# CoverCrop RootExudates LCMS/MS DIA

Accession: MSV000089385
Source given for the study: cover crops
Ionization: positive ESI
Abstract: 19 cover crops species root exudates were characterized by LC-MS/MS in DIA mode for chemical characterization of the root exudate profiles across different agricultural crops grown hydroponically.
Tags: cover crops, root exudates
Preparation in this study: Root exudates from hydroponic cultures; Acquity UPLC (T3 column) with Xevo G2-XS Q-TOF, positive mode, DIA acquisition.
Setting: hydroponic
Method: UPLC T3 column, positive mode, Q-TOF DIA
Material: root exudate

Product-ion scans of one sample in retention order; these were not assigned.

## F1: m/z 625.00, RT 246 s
DOMINANT, > 50 % at m/z 287.056; 565.283.
MAJOR, 15–50 % at m/z 84.960; 336.226; 391.194; 405.174; 566.287; 606.384; 619.414.
MINOR, 4–15 % at m/z 201.048; 279.094; 293.144; 475.326; 620.416.

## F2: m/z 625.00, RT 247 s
DOMINANT, > 50 % at m/z 287.055; 565.283; 619.415.
MAJOR, 15–50 % at m/z 84.960; 201.048; 391.194; 405.174; 475.327; 566.287; 606.384; 620.416.
MINOR, 4–15 % at m/z 279.094; 293.143; 336.227.

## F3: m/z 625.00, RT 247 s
DOMINANT, > 50 % at m/z 287.056; 565.283; 619.415.
MAJOR, 15–50 % at m/z 391.194; 405.174; 475.326; 566.287; 606.384; 620.415.
MINOR, 4–15 % at m/z 84.960; 201.047; 279.094; 288.059; 494.284.

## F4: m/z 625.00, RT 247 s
DOMINANT, > 50 % at m/z 287.055; 565.283; 619.415.
MAJOR, 15–50 % at m/z 391.194; 475.325; 566.286; 606.383; 620.416.
MINOR, 4–15 % at m/z 84.960; 201.047; 279.094; 288.059; 405.173; 494.283.

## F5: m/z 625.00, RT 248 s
DOMINANT, > 50 % at m/z 565.283.
MAJOR, 15–50 % at m/z 287.055; 391.194; 475.326; 566.286; 606.384; 619.415.
MINOR, 4–15 % at m/z 84.960; 201.048; 279.095; 405.174; 494.282; 581.257; 620.415.

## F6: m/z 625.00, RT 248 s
DOMINANT, > 50 % at m/z 565.283.
MAJOR, 15–50 % at m/z 287.055; 391.195; 475.325; 566.286.
MINOR, 4–15 % at m/z 84.960; 201.047; 279.095; 449.199; 567.288; 581.258; 606.383; 619.414; 620.413.

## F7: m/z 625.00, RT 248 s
DOMINANT, > 50 % at m/z 565.283.
MAJOR, 15–50 % at m/z 287.055; 475.326; 566.287; 606.383.
MINOR, 4–15 % at m/z 84.960; 201.048; 279.094; 391.194; 449.199; 461.274; 567.287; 581.257; 619.414.

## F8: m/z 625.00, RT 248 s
DOMINANT, > 50 % at m/z 565.283.
MAJOR, 15–50 % at m/z 287.055; 475.325; 566.287; 606.384.
MINOR, 4–15 % at m/z 84.960; 201.048; 279.094; 366.153; 391.194; 449.199; 461.273; 476.330; 609.310.

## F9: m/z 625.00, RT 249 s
DOMINANT, > 50 % at m/z 287.055; 475.326; 565.283.
MAJOR, 15–50 % at m/z 84.960; 201.047; 279.094; 366.152; 391.194; 449.200; 461.273; 476.330; 566.285; 606.384; 609.308.

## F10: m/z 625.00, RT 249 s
DOMINANT, > 50 % at m/z 287.056; 475.325; 565.283.
MAJOR, 15–50 % at m/z 84.960; 201.047; 279.094; 303.178; 366.152; 391.195; 449.199; 461.273; 476.330; 606.384; 609.309.

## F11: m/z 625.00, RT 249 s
DOMINANT, > 50 % at m/z 287.055; 475.326.
MAJOR, 15–50 % at m/z 84.960; 201.046; 303.178; 366.153; 391.194; 435.220; 449.199; 476.329; 525.286; 565.284; 606.384; 609.309.

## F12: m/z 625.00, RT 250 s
DOMINANT, > 50 % at m/z 287.056; 475.326; 525.288.
MAJOR, 15–50 % at m/z 84.960; 303.178; 366.153; 391.194; 435.220; 449.201; 451.253; 526.291; 539.268; 606.383; 609.310.

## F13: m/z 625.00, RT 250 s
DOMINANT, > 50 % at m/z 525.288.
MAJOR, 15–50 % at m/z 287.055; 435.220; 475.326; 526.292; 539.268; 606.383.
MINOR, 4–15 % at m/z 84.960; 279.094; 303.178; 377.214; 391.195; 449.200; 451.252.

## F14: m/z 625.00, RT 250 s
DOMINANT, > 50 % at m/z 525.288.
MAJOR, 15–50 % at m/z 287.055; 526.291.
MINOR, 4–15 % at m/z 84.960; 201.047; 303.178; 377.215; 391.194; 435.221; 449.200; 451.252; 539.268; 541.262; 606.384.

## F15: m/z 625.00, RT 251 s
DOMINANT, > 50 % at m/z 525.289.
MAJOR, 15–50 % at m/z 526.292.
MINOR, 4–15 % at m/z 84.960; 133.087; 287.056; 303.178; 377.214; 391.194; 435.220; 449.200; 539.268; 541.262; 606.385; 620.400.

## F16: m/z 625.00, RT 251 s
DOMINANT, > 50 % at m/z 525.288.
MAJOR, 15–50 % at m/z 526.292.
MINOR, 4–15 % at m/z 133.087; 287.055; 303.178; 377.215; 391.194; 435.219; 449.200; 527.295; 539.268; 541.262.
TRACE, ≤ 4 % at m/z 451.251; 620.399.

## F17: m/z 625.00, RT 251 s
DOMINANT, > 50 % at m/z 525.288.
MAJOR, 15–50 % at m/z 526.292.
MINOR, 4–15 % at m/z 133.087; 287.056; 377.215; 391.194; 435.220; 527.294; 539.268; 541.262.
TRACE, ≤ 4 % at m/z 303.178; 449.200; 451.252; 620.399.

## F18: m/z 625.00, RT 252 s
DOMINANT, > 50 % at m/z 525.289.
MAJOR, 15–50 % at m/z 526.292.
MINOR, 4–15 % at m/z 133.087; 287.055; 377.215; 391.194; 435.220; 527.293; 539.268; 541.262.
TRACE, ≤ 4 % at m/z 303.178; 449.200; 503.307; 620.400.

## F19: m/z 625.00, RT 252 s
DOMINANT, > 50 % at m/z 525.288.
MAJOR, 15–50 % at m/z 526.292.
MINOR, 4–15 % at m/z 133.087; 287.055; 377.215; 391.194; 435.220; 449.200; 539.267; 541.262; 620.400.
TRACE, ≤ 4 % at m/z 303.178; 311.183; 527.294.

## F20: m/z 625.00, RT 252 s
DOMINANT, > 50 % at m/z 525.288.
MAJOR, 15–50 % at m/z 526.292.
MINOR, 4–15 % at m/z 133.086; 287.055; 303.178; 377.215; 391.194; 435.220; 449.200; 527.293; 541.263; 620.400.
TRACE, ≤ 4 % at m/z 311.183; 539.268.

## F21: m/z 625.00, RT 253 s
DOMINANT, > 50 % at m/z 525.288.
MAJOR, 15–50 % at m/z 526.292.
MINOR, 4–15 % at m/z 133.087; 287.056; 303.178; 377.215; 391.194; 435.220; 449.200; 527.294; 541.261; 620.399.
TRACE, ≤ 4 % at m/z 311.183; 539.268.

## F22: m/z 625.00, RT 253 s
DOMINANT, > 50 % at m/z 525.289.
MAJOR, 15–50 % at m/z 526.293.
MINOR, 4–15 % at m/z 133.087; 287.056; 377.215; 391.194; 435.221; 527.294; 541.262; 620.399.
TRACE, ≤ 4 % at m/z 303.178; 449.199; 503.307; 525.521.

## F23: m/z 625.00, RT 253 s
DOMINANT, > 50 % at m/z 525.289.
MAJOR, 15–50 % at m/z 377.215; 526.294.
MINOR, 4–15 % at m/z 133.086; 287.056; 391.194; 435.221; 503.307; 541.262; 620.400.
TRACE, ≤ 4 % at m/z 89.060; 378.218; 421.241; 539.268.

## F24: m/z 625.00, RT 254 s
DOMINANT, > 50 % at m/z 525.289.
MAJOR, 15–50 % at m/z 377.214; 526.292.
MINOR, 4–15 % at m/z 133.086; 391.193; 541.262; 620.399.
TRACE, ≤ 4 % at m/z 89.060; 287.055; 421.239; 435.220; 503.307; 527.299; 539.267.

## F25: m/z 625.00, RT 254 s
DOMINANT, > 50 % at m/z 525.288.
MAJOR, 15–50 % at m/z 526.292.
MINOR, 4–15 % at m/z 377.215; 391.194; 541.262; 620.400.
TRACE, ≤ 4 % at m/z 133.087; 287.056; 421.239; 422.217; 435.220; 503.307; 527.294; 539.267.

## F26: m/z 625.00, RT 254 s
DOMINANT, > 50 % at m/z 525.289.
MAJOR, 15–50 % at m/z 377.215; 526.292.
MINOR, 4–15 % at m/z 133.086; 287.056; 362.194; 391.195; 421.240; 422.217; 435.221; 527.295; 539.268; 541.262; 620.399.

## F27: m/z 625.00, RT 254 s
DOMINANT, > 50 % at m/z 525.288.
MAJOR, 15–50 % at m/z 377.215; 391.194; 422.216; 526.292; 620.400.
MINOR, 4–15 % at m/z 287.056; 311.183; 362.194; 421.238; 435.220; 539.268; 541.262; 609.309.

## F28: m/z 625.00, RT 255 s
DOMINANT, > 50 % at m/z 377.215; 391.194; 525.289.
MAJOR, 15–50 % at m/z 149.023; 287.056; 311.183; 362.194; 421.240; 422.217; 435.220; 526.292; 609.310; 620.399; 621.403.

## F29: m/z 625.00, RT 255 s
DOMINANT, > 50 % at m/z 362.194; 377.215; 391.194; 421.241; 422.218; 525.289; 620.400.
MAJOR, 15–50 % at m/z 149.024; 287.056; 311.183; 435.221; 449.201; 609.310; 621.403.

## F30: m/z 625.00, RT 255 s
DOMINANT, > 50 % at m/z 362.194; 377.215; 391.194; 421.241; 422.218.
MAJOR, 15–50 % at m/z 149.024; 287.056; 378.219; 435.221; 475.326; 609.310; 620.400; 621.403.
MINOR, 4–15 % at m/z 311.184.

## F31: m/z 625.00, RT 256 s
DOMINANT, > 50 % at m/z 362.194; 377.215.
MAJOR, 15–50 % at m/z 149.024; 287.056; 365.122; 378.219; 391.194; 421.241; 422.218; 435.221; 475.326; 609.310; 620.400.
MINOR, 4–15 % at m/z 621.404.

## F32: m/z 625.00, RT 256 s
DOMINANT, > 50 % at m/z 287.055; 362.195; 377.215; 422.217; 620.400.
MAJOR, 15–50 % at m/z 149.024; 365.121; 378.219; 391.194; 421.241; 435.221; 475.327; 609.310; 621.404.

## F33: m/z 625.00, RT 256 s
DOMINANT, > 50 % at m/z 287.055; 362.194; 365.121; 377.215; 422.216; 609.310; 620.400.
MAJOR, 15–50 % at m/z 149.024; 293.136; 391.194; 421.240; 423.219; 475.326; 621.403.

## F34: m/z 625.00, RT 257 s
DOMINANT, > 50 % at m/z 287.055; 365.121; 377.215; 422.215; 620.400.
MAJOR, 15–50 % at m/z 149.024; 293.137; 362.194; 391.194; 423.219; 475.326; 609.310; 621.403.
MINOR, 4–15 % at m/z 147.117.

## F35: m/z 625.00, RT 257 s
DOMINANT, > 50 % at m/z 365.121; 422.215; 620.400.
MAJOR, 15–50 % at m/z 149.023; 287.056; 293.136; 362.194; 377.215; 391.194; 423.219; 609.310; 621.403.
MINOR, 4–15 % at m/z 147.117; 366.126.

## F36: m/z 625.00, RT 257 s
DOMINANT, > 50 % at m/z 365.121; 377.215; 422.215; 609.310; 620.399.
MAJOR, 15–50 % at m/z 149.023; 287.056; 293.136; 362.194; 366.125; 391.194; 423.218; 610.313; 621.402.

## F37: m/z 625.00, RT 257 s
DOMINANT, > 50 % at m/z 365.121; 377.215; 422.216; 609.310; 620.400.
MAJOR, 15–50 % at m/z 149.024; 287.056; 362.194; 366.125; 391.194; 610.313; 621.403.
MINOR, 4–15 % at m/z 121.029; 204.981.

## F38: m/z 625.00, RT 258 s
DOMINANT, > 50 % at m/z 365.121; 377.215; 609.310; 620.400.
MAJOR, 15–50 % at m/z 121.029; 149.024; 287.056; 366.125; 391.194; 422.216; 508.299; 610.313; 621.402.
MINOR, 4–15 % at m/z 204.981.

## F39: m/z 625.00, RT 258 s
DOMINANT, > 50 % at m/z 149.024; 365.121; 609.310; 620.400.
MAJOR, 15–50 % at m/z 121.029; 204.981; 287.056; 366.125; 377.215; 508.300; 610.313; 621.403.
MINOR, 4–15 % at m/z 311.183; 422.216.

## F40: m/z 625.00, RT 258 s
DOMINANT, > 50 % at m/z 365.121; 620.400.
MAJOR, 15–50 % at m/z 121.029; 149.024; 204.981; 287.056; 311.184; 366.125; 377.215; 508.300; 609.310; 621.403.
MINOR, 4–15 % at m/z 285.130; 610.313.

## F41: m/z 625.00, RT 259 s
DOMINANT, > 50 % at m/z 365.121; 620.400.
MAJOR, 15–50 % at m/z 149.024; 287.056; 311.184; 508.299; 609.310; 621.403.
MINOR, 4–15 % at m/z 121.029; 204.981; 285.131; 301.096; 366.125; 377.215.

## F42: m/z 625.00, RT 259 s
DOMINANT, > 50 % at m/z 365.121; 620.400.
MAJOR, 15–50 % at m/z 149.024; 285.130; 287.056; 311.183; 366.125; 508.300; 621.403.
MINOR, 4–15 % at m/z 121.029; 301.095; 435.220; 609.309; 622.406.

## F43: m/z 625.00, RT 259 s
DOMINANT, > 50 % at m/z 365.121; 620.400.
MAJOR, 15–50 % at m/z 285.130; 287.056; 311.184; 366.125; 508.300; 621.404.
MINOR, 4–15 % at m/z 149.024; 301.096; 435.221; 475.326; 569.315; 622.405.

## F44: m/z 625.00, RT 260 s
DOMINANT, > 50 % at m/z 365.121.
MAJOR, 15–50 % at m/z 287.055; 366.125; 620.400; 621.403.
MINOR, 4–15 % at m/z 149.023; 285.130; 301.096; 311.184; 435.220; 475.325; 508.300; 569.314; 593.151.

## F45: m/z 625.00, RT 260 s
DOMINANT, > 50 % at m/z 365.121.
MAJOR, 15–50 % at m/z 287.056; 366.125; 569.315; 620.400.
MINOR, 4–15 % at m/z 149.024; 285.130; 311.183; 435.221; 475.325; 508.300; 570.318; 593.150; 621.403.

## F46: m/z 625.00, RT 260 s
DOMINANT, > 50 % at m/z 365.121.
MAJOR, 15–50 % at m/z 287.056; 366.125; 569.315; 620.400.
MINOR, 4–15 % at m/z 311.183; 435.221; 508.300; 570.318; 593.150; 621.403.
TRACE, ≤ 4 % at m/z 149.024; 365.315; 583.295.

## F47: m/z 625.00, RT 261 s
DOMINANT, > 50 % at m/z 365.122; 569.315.
MAJOR, 15–50 % at m/z 287.056; 366.125; 620.400.
MINOR, 4–15 % at m/z 149.024; 311.184; 435.221; 508.300; 570.319; 583.295; 585.289; 621.404.
TRACE, ≤ 4 % at m/z 593.151.

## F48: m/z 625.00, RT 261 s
DOMINANT, > 50 % at m/z 365.121; 569.315; 620.400.
MAJOR, 15–50 % at m/z 287.056; 311.183; 508.300; 570.318; 621.403.
MINOR, 4–15 % at m/z 133.087; 149.024; 366.125; 509.302; 583.294; 585.289.

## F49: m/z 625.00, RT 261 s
DOMINANT, > 50 % at m/z 569.315.
MAJOR, 15–50 % at m/z 311.184; 365.121; 508.301; 570.319; 620.400; 621.403.
MINOR, 4–15 % at m/z 149.024; 287.056; 366.125; 509.302; 571.321; 583.295; 585.290.

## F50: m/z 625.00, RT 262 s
DOMINANT, > 50 % at m/z 569.315.
MAJOR, 15–50 % at m/z 311.183; 365.121; 508.299; 570.318; 620.400.
MINOR, 4–15 % at m/z 133.087; 287.056; 509.303; 529.262; 571.320; 583.293; 585.288; 621.403.

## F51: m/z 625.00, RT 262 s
DOMINANT, > 50 % at m/z 569.315.
MAJOR, 15–50 % at m/z 311.184; 508.301; 570.318; 620.400.
MINOR, 4–15 % at m/z 133.087; 149.024; 204.981; 287.056; 365.122; 529.262; 571.321; 585.290; 621.403.

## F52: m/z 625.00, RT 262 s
DOMINANT, > 50 % at m/z 569.315.
MAJOR, 15–50 % at m/z 311.184; 570.318; 620.400.
MINOR, 4–15 % at m/z 133.087; 149.024; 204.981; 287.056; 508.300; 529.262; 571.321; 583.294; 585.288; 621.403.

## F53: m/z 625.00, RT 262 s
DOMINANT, > 50 % at m/z 569.315.
MAJOR, 15–50 % at m/z 311.184; 570.318; 620.400.
MINOR, 4–15 % at m/z 133.087; 149.024; 204.981; 287.056; 508.300; 529.262; 571.322; 585.288; 621.403.
TRACE, ≤ 4 % at m/z 547.334.

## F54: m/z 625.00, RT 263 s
DOMINANT, > 50 % at m/z 569.315.
MAJOR, 15–50 % at m/z 570.318; 620.400.
MINOR, 4–15 % at m/z 133.087; 149.024; 204.981; 287.056; 311.184; 508.300; 571.321; 585.289; 621.404.
TRACE, ≤ 4 % at m/z 449.310; 569.556.

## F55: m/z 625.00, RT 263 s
DOMINANT, > 50 % at m/z 569.315.
MAJOR, 15–50 % at m/z 570.318.
MINOR, 4–15 % at m/z 133.087; 256.170; 287.055; 311.183; 508.300; 547.333; 585.288; 620.400; 621.403.
TRACE, ≤ 4 % at m/z 199.135; 204.981; 449.310.

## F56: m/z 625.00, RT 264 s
DOMINANT, > 50 % at m/z 569.315.
MAJOR, 15–50 % at m/z 570.318.
MINOR, 4–15 % at m/z 133.087; 198.128; 199.136; 256.170; 311.183; 421.241; 449.310; 479.246; 571.320; 583.294; 585.289; 620.400.

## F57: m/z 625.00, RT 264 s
DOMINANT, > 50 % at m/z 569.315.
MAJOR, 15–50 % at m/z 311.184; 570.318; 620.400.
MINOR, 4–15 % at m/z 198.128; 199.136; 256.170; 287.056; 362.194; 421.241; 435.220; 449.310; 479.247; 583.294.

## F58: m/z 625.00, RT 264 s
DOMINANT, > 50 % at m/z 569.315.
MAJOR, 15–50 % at m/z 199.135; 256.170; 287.056; 311.184; 362.194; 421.241; 435.221; 449.310; 479.247; 570.318; 620.400.
MINOR, 4–15 % at m/z 583.294; 621.403.

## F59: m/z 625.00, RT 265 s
DOMINANT, > 50 % at m/z 287.056; 311.183; 362.194; 421.242; 435.220; 449.310; 569.315; 620.400.
MAJOR, 15–50 % at m/z 184.134; 208.113; 422.251; 465.268; 479.247; 493.226.

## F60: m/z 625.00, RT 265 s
DOMINANT, > 50 % at m/z 287.056; 311.184; 362.194; 421.241; 435.220; 449.311.
MAJOR, 15–50 % at m/z 184.134; 208.113; 347.205; 465.267; 479.246; 493.226; 569.314; 620.399.
